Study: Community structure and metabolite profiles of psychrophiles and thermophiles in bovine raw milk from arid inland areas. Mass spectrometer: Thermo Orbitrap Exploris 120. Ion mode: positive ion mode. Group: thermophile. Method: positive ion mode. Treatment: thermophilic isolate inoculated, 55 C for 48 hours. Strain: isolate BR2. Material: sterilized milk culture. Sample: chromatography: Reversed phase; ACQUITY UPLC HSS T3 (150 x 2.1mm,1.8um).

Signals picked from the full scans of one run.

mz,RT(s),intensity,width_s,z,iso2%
600.5082,391,4.1e5,57,-,-
442.4267,391,2.2e5,3,-,-
372.3482,391,1.9e5,2,-,-
579.0720,391,1.5e5,4,-,-
356.2226,391,7.9e4,2,-,-
343.2866,391,2.4e5,12,-,-
317.2100,391,2.4e5,2,-,-
475.2989,391,1.1e5,16,-,-
312.1689,391,1.0e5,3,-,-
193.1592,391,8.1e4,2,-,-
760.2233,391,7.8e4,4,-,-
239.1496,392,1.2e5,3,-,-
642.4456,392,9.5e4,3,-,-
630.9640,392,1.4e5,5,-,-
398.2700,392,1.4e5,1,-,-
668.9685,392,1.3e5,6,-,-
767.6344,392,1.0e5,5,-,-
496.8776,392,9.4e4,3,-,-
118.5279,392,9.4e4,5,-,-
272.2594,392,9.1e4,3,-,-
454.2939,392,9.1e4,1,-,-
689.1594,392,9.0e4,5,-,-
540.1639,392,8.1e4,2,-,-
422.4006,392,1.0e5,2,-,-
745.5016,392,9.4e4,9,-,-
531.3874,392,8.3e4,2,-,-
578.7377,393,1.2e5,3,-,-
656.6206,393,1.0e5,7,2,-
417.2417,393,8.0e4,2,-,-
505.3912,393,2.7e5,10,-,-
646.9554,393,1.9e5,3,-,-
460.4194,393,1.8e5,4,-,-
521.1395,393,1.5e5,31,-,-
632.9398,393,1.5e5,7,-,-
229.1593,393,1.2e5,2,-,-
403.2333,393,6.6e4,3,-,-
622.9664,393,2.0e5,25,2,-
739.5385,393,1.6e5,20,-,-
209.1542,393,1.5e5,4,-,-
722.4804,393,1.2e5,1,-,-
441.3949,393,1.1e5,4,-,-
312.2544,393,1.0e5,2,-,-
447.1004,393,1.3e5,2,-,-
564.3970,393,1.3e5,4,-,-
469.3149,393,1.2e5,6,-,-
806.5716,393,1.0e5,3,-,-
742.0159,394,1.5e5,22,-,-
483.3775,394,9.2e4,4,-,-
630.4618,394,1.6e5,8,-,-
212.0534,394,1.5e5,3,-,-
325.2172,394,1.4e5,5,-,-
608.9511,394,1.3e5,5,-,-
480.3099,394,1.2e5,7,-,-
584.4750,394,1.2e5,2,-,-
487.0934,394,1.1e5,1,-,-
446.3313,394,1.1e5,3,-,-
605.4058,394,1.0e5,3,-,-
811.6056,394,9.9e4,3,-,-
223.0643,394,9.4e4,3,-,-
454.3387,394,9.3e4,3,-,-
354.4108,394,2.1e5,3,-,-
393.2411,394,1.6e5,11,-,-
429.0901,394,1.3e5,4,-,-
709.4824,394,1.0e5,8,-,-
640.7941,394,1.0e5,3,-,-
597.4894,394,1.0e5,4,-,-
850.8246,394,8.6e4,3,-,-
817.6542,394,8.3e4,3,-,-
752.4071,395,1.2e5,5,-,-
552.3972,395,1.0e5,4,-,-
692.5181,395,1.0e5,3,-,-
424.4528,395,8.5e4,4,-,-
520.4228,395,1.3e5,3,-,-
562.4098,395,1.2e5,2,3,-
658.5122,395,8.2e4,5,-,-
592.4958,395,2.2e5,2,-,-
608.4498,395,1.7e5,7,-,-
316.2853,395,1.7e5,5,-,-
376.7058,395,1.6e5,4,-,-
508.3702,395,1.5e5,10,-,-
306.2802,395,1.1e5,1,-,-
591.9388,395,1.1e5,3,-,-
702.5070,395,1.0e5,7,-,-
360.2910,395,1.0e5,1,-,-
226.9522,395,7.2e4,4,-,-
603.4317,395,2.2e5,26,-,-
239.1496,395,1.2e5,13,-,-
628.5009,395,1.1e5,5,-,-
540.1635,395,9.7e4,3,-,-
762.5990,395,9.5e4,5,-,-
281.2484,395,8.0e4,3,-,-
410.3874,395,7.2e4,3,-,-
345.7425,395,6.3e4,2,-,-
443.3356,396,1.0e5,5,-,-
102.1280,396,9.7e4,14,-,-
337.2753,396,8.2e4,1,-,-
625.4444,396,2.1e5,25,-,-
510.3463,396,8.4e4,4,-,-
815.6403,396,7.0e4,4,-,-
193.1593,396,1.9e5,3,-,-
780.7736,396,1.1e5,3,-,-
354.2503,396,1.1e5,7,-,-
197.1542,397,1.6e5,3,-,-
572.4383,397,1.2e5,3,-,-
214.2172,397,1.0e5,2,-,-
424.3649,397,8.1e4,2,-,-
230.2486,397,7.9e4,3,-,-
624.9426,397,2.6e5,24,-,-
689.2013,397,1.5e5,11,-,-
505.8925,397,1.5e5,14,-,-
610.9269,397,1.4e5,8,-,-
255.2327,397,1.3e5,3,-,-
123.0920,397,1.0e5,8,-,-
746.5684,397,1.0e5,3,-,-
496.8783,397,9.0e4,5,-,-
445.3690,397,9.0e4,2,-,-
486.3572,397,8.5e4,3,-,-
852.4077,397,8.3e4,2,-,-
277.1809,397,3.9e5,3,-,-
262.1446,397,1.6e5,2,-,-
105.0338,397,1.3e5,3,-,-
851.8148,397,1.0e5,3,-,-
388.8033,397,9.9e4,2,-,-
862.2337,397,9.7e4,4,-,-
398.3870,397,9.6e4,4,-,-
388.2133,397,3.9e5,3,-,-
851.0264,397,8.5e4,2,-,-
200.2015,398,8.6e4,3,-,-
221.1543,398,4.9e5,3,-,-
343.1550,398,4.7e5,4,1,-
347.3151,398,2.1e5,6,-,-
360.1818,398,1.1e5,3,-,-
690.1611,398,7.7e4,5,-,-
737.5472,398,7.7e4,2,-,-
258.2435,398,3.7e5,8,-,-
850.2235,398,2.2e5,9,-,-
392.3150,398,1.8e5,5,-,-
638.2173,398,1.6e5,14,-,-
740.0401,398,1.5e5,8,-,-
847.2190,398,1.5e5,2,-,-
432.3564,398,1.2e5,11,-,-
389.2168,398,1.1e5,3,-,-
440.3597,398,1.0e5,2,-,-
231.1248,398,9.0e4,9,-,-
676.4766,399,1.6e5,2,-,-
351.1789,399,1.5e5,2,-,-
549.7212,399,1.5e5,8,-,-
528.4116,399,1.5e5,4,-,-
802.6282,399,1.4e5,25,-,-
484.3852,399,1.3e5,8,-,-
603.9329,399,1.3e5,6,-,-
916.7117,399,1.2e5,3,-,-
487.3621,399,9.8e4,3,-,-
338.3083,399,9.6e4,3,-,-
215.1261,399,9.6e4,8,-,-
878.7010,399,1.2e5,16,-,-
437.3788,399,1.2e5,7,-,-
399.2521,399,4.4e5,3,-,-
600.4501,399,3.0e5,14,-,-
104.1073,399,2.1e5,3,-,-
586.4363,399,1.5e5,7,2,-
257.2676,399,1.0e5,2,-,-
496.4221,399,9.8e4,11,-,-
503.4456,399,9.4e4,3,-,-
916.7905,399,8.5e4,2,-,-
394.3301,399,3.3e5,2,-,-
850.6247,399,2.6e5,6,-,-
507.8690,399,2.6e5,20,-,-
764.5234,399,2.4e5,14,-,-
544.5469,399,1.5e5,8,-,-
322.2751,399,1.5e5,2,-,-
853.6709,399,1.3e5,6,-,-
396.3335,399,1.0e5,3,-,-
372.3484,400,3.3e5,3,-,-
313.2365,400,2.0e5,3,-,-
503.3502,400,2.0e5,5,-,-
549.3877,400,1.8e5,10,-,-
627.7707,400,1.7e5,11,-,-
401.2888,400,1.6e5,3,-,-
588.9140,400,1.5e5,8,-,-
348.2909,400,1.3e5,2,-,-
468.3907,400,1.1e5,5,-,-
342.3743,400,1.0e5,9,-,-
752.4071,400,9.0e4,4,-,-
964.4422,400,5.1e5,3,1,-
480.2734,400,2.4e5,5,-,-
732.5542,400,1.1e5,4,-,-
807.5804,400,1.1e5,8,-,-
445.3689,400,9.6e4,3,-,-
622.7157,400,9.4e4,5,-,-
615.1410,400,9.1e4,4,-,-
372.3115,401,1.7e5,3,-,-
564.0626,401,1.8e5,7,-,-
577.3362,401,1.4e5,2,-,-
846.8178,401,1.3e5,5,-,-
598.4202,401,1.3e5,4,-,-
302.2699,401,1.2e5,9,-,-
869.5585,401,9.4e4,4,-,-
971.4027,401,8.5e4,2,-,-
502.3460,401,4.7e5,5,-,-
382.4419,401,2.4e5,7,-,-
474.3147,401,1.7e5,6,-,-
909.5466,401,1.6e5,16,-,-
711.5232,401,1.5e5,15,-,-
102.1280,401,1.2e5,4,-,-
890.6943,401,1.1e5,3,-,-
712.2356,401,1.3e5,14,-,-
848.0128,401,1.3e5,3,-,-
658.5123,401,1.2e5,2,-,-
244.2643,401,9.8e4,5,-,-
916.7118,402,1.3e5,1,-,-
728.5684,402,2.3e5,13,-,-
485.8555,402,2.2e5,5,-,-
600.9535,402,1.9e5,34,-,-
720.5040,402,1.7e5,18,-,-
615.1836,402,1.4e5,3,-,-
564.3968,402,1.3e5,4,-,-
527.9062,402,1.3e5,2,-,-
340.3944,402,1.1e5,14,-,-
487.3619,402,1.0e5,3,-,-
597.4883,402,8.2e4,2,-,-
851.0180,402,2.0e5,3,-,-
847.2193,402,1.9e5,5,-,-
401.2199,402,1.5e5,5,-,-
445.1211,402,1.0e5,3,-,-
647.9554,402,9.3e4,2,-,-
929.7203,403,1.9e5,17,-,-
213.1142,403,1.7e5,8,-,-
564.4232,403,1.6e5,7,-,-
333.2364,403,1.5e5,5,-,-
551.2999,403,4.4e5,3,1,-
520.1412,403,2.4e5,26,-,-
522.1196,403,2.2e5,9,-,-
566.9007,403,1.8e5,3,-,-
102.9694,403,1.6e5,16,-,-
407.8486,403,1.5e5,6,-,-
523.1179,403,1.5e5,8,-,-
675.4894,403,1.4e5,2,-,-
781.7630,403,1.3e5,3,-,-
824.6553,403,1.2e5,23,-,-
721.0003,403,1.2e5,3,-,-
894.7277,403,9.6e4,3,-,-
781.9657,403,1.4e5,3,-,-
749.6248,403,1.2e5,7,-,-
371.1026,403,2.5e5,4,-,-
223.0644,403,1.9e5,7,-,-
689.1598,403,1.8e5,10,-,-
255.2327,403,1.5e5,5,-,-
404.2652,403,1.4e5,2,-,-
742.5402,403,1.4e5,4,-,-
802.6895,403,1.2e5,2,-,-
468.3903,403,1.1e5,3,-,-
346.2437,403,1.0e5,3,-,-
766.6269,403,1.0e5,3,-,-
434.3074,403,9.9e4,2,-,-
129.0186,404,2.7e5,2,-,-
389.1129,404,1.8e5,3,-,-
249.1017,404,1.5e5,2,-,-
521.1187,404,4.7e5,10,-,-
683.4509,404,3.9e5,2,-,-
602.9293,404,3.8e5,9,-,-
298.2750,404,2.7e5,8,-,-
297.0834,404,2.6e5,2,-,-
613.4864,404,2.3e5,3,-,-
847.0173,404,1.9e5,1,-,-
850.2238,404,1.8e5,2,-,-
612.7607,404,1.6e5,7,3,-
917.7212,404,1.6e5,11,-,-
916.7117,404,1.1e5,2,-,-
188.0010,404,1.0e5,3,-,-
580.9164,404,3.8e5,4,-,-
374.2491,404,3.7e5,5,1,-
661.4686,404,3.6e5,3,1,-
684.4549,404,2.9e5,2,-,-
612.4839,404,2.8e5,3,-,-
704.5229,404,1.9e5,14,-,-
843.6131,404,1.6e5,5,-,-
469.3146,404,1.5e5,9,-,-
177.1643,404,1.4e5,3,-,-
429.3737,404,1.3e5,9,-,-
352.2503,404,1.3e5,3,-,-
339.2904,404,1.2e5,9,-,-
410.3876,404,1.2e5,8,-,-
182.9625,404,1.1e5,2,-,-
364.2031,405,1.3e5,3,-,-
392.3418,405,1.2e5,2,-,-
155.9942,405,1.0e5,3,-,-
519.1403,405,4.9e5,32,-,-
248.1485,405,3.0e5,5,-,-
538.1450,405,2.6e5,8,-,-
536.4388,405,9.4e4,2,-,-
750.4084,405,1.5e5,18,-,-
881.7531,405,1.3e5,10,-,-
113.0170,405,1.3e5,5,-,-
283.2641,405,1.2e5,2,-,-
578.5234,406,1.7e5,17,-,-
720.0024,406,2.5e5,8,-,-
122.0968,406,1.7e5,16,-,-
223.0971,406,1.7e5,2,-,-
852.6074,406,1.5e5,9,-,-
371.2233,406,1.5e5,2,-,-
262.1808,406,1.3e5,30,-,-
576.5087,406,4.8e5,39,-,-
172.9568,406,2.4e5,20,-,-
784.5810,406,2.3e5,49,-,-
235.2063,406,2.0e5,10,-,-
121.0287,406,1.8e5,1,-,-
808.5835,406,1.7e5,6,-,-
590.8759,406,1.6e5,2,-,-
771.0379,406,1.3e5,2,-,-
487.3609,406,1.0e5,2,-,-
152.0072,406,3.5e5,4,-,-
190.0504,406,3.2e5,3,-,-
546.4896,406,3.2e5,18,-,-
687.4988,406,3.0e5,11,-,-
420.0887,406,2.9e5,3,-,-
301.1421,406,2.4e5,3,-,-
200.5519,406,2.0e5,3,-,-
486.8530,406,1.7e5,2,-,-
217.9905,406,1.7e5,3,-,-
206.1671,406,1.5e5,1,-,-
540.4486,406,1.4e5,20,-,-
243.1750,406,1.4e5,1,-,-
445.1962,407,4.4e5,1,-,-
261.9806,407,3.8e5,3,-,-
518.7809,407,2.4e5,3,2,-
601.5186,407,2.3e5,10,-,-
502.2733,407,2.1e5,3,-,-
280.2644,407,1.9e5,3,-,-
846.8190,407,1.7e5,2,-,-
207.5716,407,1.7e5,2,-,-
207.0723,407,1.4e5,3,-,-
538.6214,407,1.4e5,3,-,-
855.5020,407,1.3e5,7,-,-
291.2307,407,1.2e5,2,-,-
710.4835,407,1.1e5,4,-,-
359.0701,407,4.1e5,3,-,-
725.3852,407,3.6e5,12,-,-
303.0073,407,3.1e5,5,-,-
228.5833,407,2.7e5,3,-,-
498.2674,407,2.6e5,4,2,-
269.2483,407,2.6e5,3,-,-
590.3741,407,2.4e5,2,-,-
464.3052,407,2.3e5,3,-,-
340.3946,407,2.2e5,10,-,-
209.0700,407,2.2e5,2,-,-
712.4928,407,2.2e5,10,-,-
379.0850,407,2.1e5,3,-,-
515.2811,407,1.8e5,2,-,-
320.2572,407,1.8e5,2,-,-
759.5735,407,1.5e5,3,-,-
623.2884,407,1.5e5,3,-,-
769.0612,407,1.4e5,4,-,-
231.1247,407,1.3e5,5,-,-
274.0534,407,3.4e5,3,-,-
297.2432,407,2.1e5,11,-,-
346.1979,407,1.7e5,2,-,-
963.5908,407,1.5e5,2,-,-
730.5396,407,1.5e5,15,-,-
145.9859,407,1.4e5,11,-,-
802.6893,407,1.4e5,2,-,-
692.5173,408,1.7e5,5,-,-
781.5628,408,1.6e5,3,-,-
727.4001,408,1.5e5,8,-,-
544.5466,408,1.3e5,4,-,-
870.5631,408,1.2e5,2,-,-
757.5591,408,4.3e5,45,-,-
497.5056,408,2.3e5,4,-,-
814.6353,408,2.1e5,8,-,-
376.7062,408,1.7e5,19,-,-
137.9879,408,1.5e5,12,-,-
793.5515,408,1.5e5,6,-,-
707.3934,408,1.4e5,4,-,-
468.3910,408,1.3e5,2,-,-
536.4393,408,1.2e5,4,-,-
110.5188,408,1.2e5,5,-,-
508.5828,408,3.7e5,30,-,-
609.3413,408,3.1e5,3,1,-
558.4391,408,2.1e5,3,-,-
741.4460,408,1.9e5,20,-,-
489.3149,408,1.9e5,7,-,-
123.0920,408,1.6e5,2,-,-
622.9663,408,1.3e5,1,-,-
413.3792,408,1.2e5,2,-,-
760.5853,408,3.4e5,35,-,-
847.4206,408,2.0e5,3,-,-
790.6301,408,1.6e5,33,-,-
810.6018,408,1.6e5,18,-,-
878.7009,408,1.5e5,6,-,-
496.4220,408,1.3e5,3,-,-
598.0852,408,1.3e5,2,-,-
862.8232,409,2.3e5,5,-,-
847.8118,409,1.8e5,4,-,-
381.4103,409,2.5e5,9,-,-
662.5027,409,2.3e5,17,-,-
750.4090,409,1.8e5,2,-,-
676.9760,409,1.4e5,2,-,-
129.1025,409,1.3e5,5,-,-
583.3929,409,1.2e5,2,-,-
109.5242,409,1.1e5,2,-,-
